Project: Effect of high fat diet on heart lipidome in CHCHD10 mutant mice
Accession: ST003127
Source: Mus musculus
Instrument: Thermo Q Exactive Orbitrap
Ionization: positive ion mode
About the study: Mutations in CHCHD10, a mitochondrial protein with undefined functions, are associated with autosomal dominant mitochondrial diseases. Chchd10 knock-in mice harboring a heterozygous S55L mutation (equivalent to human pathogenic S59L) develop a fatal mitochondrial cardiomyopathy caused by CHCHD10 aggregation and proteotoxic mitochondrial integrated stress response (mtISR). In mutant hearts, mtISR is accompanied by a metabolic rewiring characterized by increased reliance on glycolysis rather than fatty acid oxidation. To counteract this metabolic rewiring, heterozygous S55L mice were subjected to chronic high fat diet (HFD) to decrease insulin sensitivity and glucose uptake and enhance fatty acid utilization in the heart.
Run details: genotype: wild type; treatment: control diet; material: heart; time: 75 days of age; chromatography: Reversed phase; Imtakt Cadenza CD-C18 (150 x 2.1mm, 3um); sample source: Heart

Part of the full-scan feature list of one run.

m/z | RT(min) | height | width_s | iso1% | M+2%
734.569 | 18.19 | 2.2e9 | 9 | 45 | 11
750.542 | 18.21 | 1.8e8 | 10 | 49 | 12
782.566 | 18.21 | 2.1e7 | 14 | 52 | -
760.584 | 18.27 | 4.7e9 | 11 | 47 | 13
731.605 | 18.29 | 3.2e8 | 11 | 47 | 12
513.537 | 18.29 | 6.1e7 | 11 | 39 | 7
531.547 | 18.31 | 3.4e7 | 11 | 40 | 8
810.599 | 18.36 | 5.7e9 | 11 | 52 | 14
832.580 | 18.38 | 1.9e7 | 9 | 63 | -
810.662 | 18.40 | 2.4e7 | 11 | 48 | -
836.614 | 18.44 | 6.0e8 | 11 | 51 | 15
818.568 | 18.48 | 2.3e7 | 11 | 53 | 20
700.527 | 18.48 | 2.1e7 | 13 | - | -
757.621 | 18.50 | 1.5e8 | 11 | 50 | 13
792.553 | 18.52 | 3.7e9 | 11 | 51 | 14
651.534 | 18.52 | 5.0e7 | 13 | 45 | 16
762.543 | 18.52 | 2.4e7 | 11 | 50 | 18
814.534 | 18.54 | 2.0e7 | 16 | 42 | -
701.530 | 18.54 | 9.6e6 | 13 | 32 | -
893.672 | 18.54 | 7.3e6 | 11 | 65 | -
726.543 | 18.57 | 1.9e7 | 10 | 47 | 13
790.558 | 18.59 | 3.1e7 | 15 | 49 | -
818.604 | 18.63 | 1.6e8 | 11 | 55 | -
794.603 | 18.63 | 5.2e7 | 14 | 57 | -
605.550 | 18.63 | 1.3e7 | 10 | 39 | 16
786.600 | 18.65 | 3.5e9 | 11 | 49 | 13
666.638 | 18.65 | 1.3e7 | 9 | 41 | -
848.615 | 18.71 | 1.2e8 | 10 | 53 | 16
808.581 | 18.71 | 2.4e7 | 13 | 48 | -
748.583 | 18.71 | 1.2e7 | 14 | 51 | -
750.542 | 18.75 | 1.4e8 | 9 | 49 | 13
780.552 | 18.77 | 8.0e6 | 10 | 55 | -
682.539 | 18.78 | 1.9e7 | 9 | 47 | 12
692.521 | 18.78 | 6.5e6 | 8 | 34 | -
776.558 | 18.80 | 3.6e7 | 11 | 51 | -
824.615 | 18.80 | 2.4e7 | 10 | 50 | 14
745.620 | 18.80 | 6.8e6 | 8 | 55 | -
862.630 | 18.82 | 1.7e8 | 9 | 54 | 17
718.537 | 18.82 | 4.9e7 | 10 | 39 | 10
790.532 | 18.86 | 1.7e7 | 17 | - | -
820.620 | 18.88 | 8.2e7 | 13 | 52 | 20
796.619 | 18.88 | 5.1e7 | 11 | 53 | 16
768.553 | 18.90 | 2.3e9 | 11 | 49 | 13
627.534 | 18.90 | 3.7e7 | 11 | 47 | 12
836.615 | 18.92 | 2.5e9 | 11 | 53 | 16
733.621 | 18.92 | 2.3e7 | 11 | 45 | 11
795.571 | 18.94 | 4.5e7 | 11 | 29 | -
748.584 | 18.98 | 3.3e7 | 11 | 43 | 12
718.573 | 19.00 | 6.5e7 | 10 | 50 | -
791.536 | 19.00 | 7.7e6 | 17 | - | -
812.615 | 19.01 | 7.6e8 | 11 | 50 | 14
790.610 | 19.01 | 7.8e6 | 11 | 57 | -
774.599 | 19.03 | 1.4e8 | 13 | 50 | 14
744.589 | 19.05 | 1.9e8 | 10 | 41 | -
794.605 | 19.05 | 9.4e7 | 10 | 49 | -
858.596 | 19.05 | 8.8e6 | 14 | 62 | -
745.621 | 19.07 | 1.3e8 | 10 | 44 | 12
647.503 | 19.07 | 7.0e6 | 8 | 43 | -
824.615 | 19.09 | 1.0e8 | 10 | 52 | 15
792.626 | 19.09 | 8.7e6 | 9 | 50 | -
771.608 | 19.09 | 6.4e6 | 7 | - | -
850.629 | 19.13 | 1.1e7 | 10 | 53 | 13
766.535 | 19.13 | 6.3e6 | 9 | 43 | -
744.554 | 19.15 | 2.8e8 | 9 | 47 | 11
520.508 | 19.17 | 4.2e7 | 10 | 42 | 9
802.573 | 19.17 | 3.4e7 | 10 | 59 | 16
538.519 | 19.17 | 2.7e7 | 10 | 37 | 9
603.535 | 19.17 | 6.7e6 | 9 | 45 | -
720.589 | 19.19 | 1.3e8 | 11 | 45 | 11
782.568 | 19.19 | 1.5e7 | 15 | 52 | -
635.539 | 19.19 | 8.5e6 | 10 | 45 | -
776.558 | 19.21 | 1.4e9 | 10 | 50 | 14
806.568 | 19.21 | 3.7e7 | 11 | 56 | 20
771.637 | 19.22 | 8.8e7 | 11 | 45 | 11
752.558 | 19.22 | 8.0e7 | 11 | 49 | -
658.540 | 19.22 | 1.3e7 | 10 | 43 | 10
746.604 | 19.24 | 2.3e8 | 13 | 49 | 12
798.539 | 19.26 | 2.4e7 | 11 | 48 | 13
888.647 | 19.26 | 7.3e6 | 10 | 60 | 25
796.620 | 19.30 | 5.5e7 | 10 | 51 | 13
822.635 | 19.30 | 1.7e7 | 12 | 55 | 13
684.556 | 19.30 | 6.6e6 | 9 | 52 | 20
800.615 | 19.32 | 5.2e7 | 10 | 52 | 15
610.184 | 19.32 | 2.9e7 | 9 | 56 | 35
770.605 | 19.32 | 2.3e7 | 10 | 40 | -
860.613 | 19.32 | 6.2e6 | 9 | 55 | -
838.631 | 19.34 | 8.9e8 | 10 | 54 | 15
564.535 | 19.34 | 1.3e7 | 10 | 41 | 11
862.630 | 19.36 | 8.0e7 | 12 | 56 | -
546.524 | 19.36 | 1.6e7 | 9 | 39 | 8
820.584 | 19.38 | 1.4e7 | 10 | 50 | 23
337.273 | 19.38 | 1.2e7 | 10 | 27 | -
812.614 | 19.40 | 2.6e8 | 12 | 50 | -
794.569 | 19.42 | 1.3e9 | 10 | 50 | 14
816.550 | 19.42 | 1.8e7 | 12 | 49 | 14
653.550 | 19.42 | 1.7e7 | 9 | 43 | 12
780.582 | 19.45 | 1.2e7 | 20 | 33 | -
770.569 | 19.47 | 5.3e7 | 10 | 45 | 12
864.643 | 19.47 | 2.6e7 | 17 | 52 | 17
820.620 | 19.51 | 2.1e7 | 9 | 50 | -
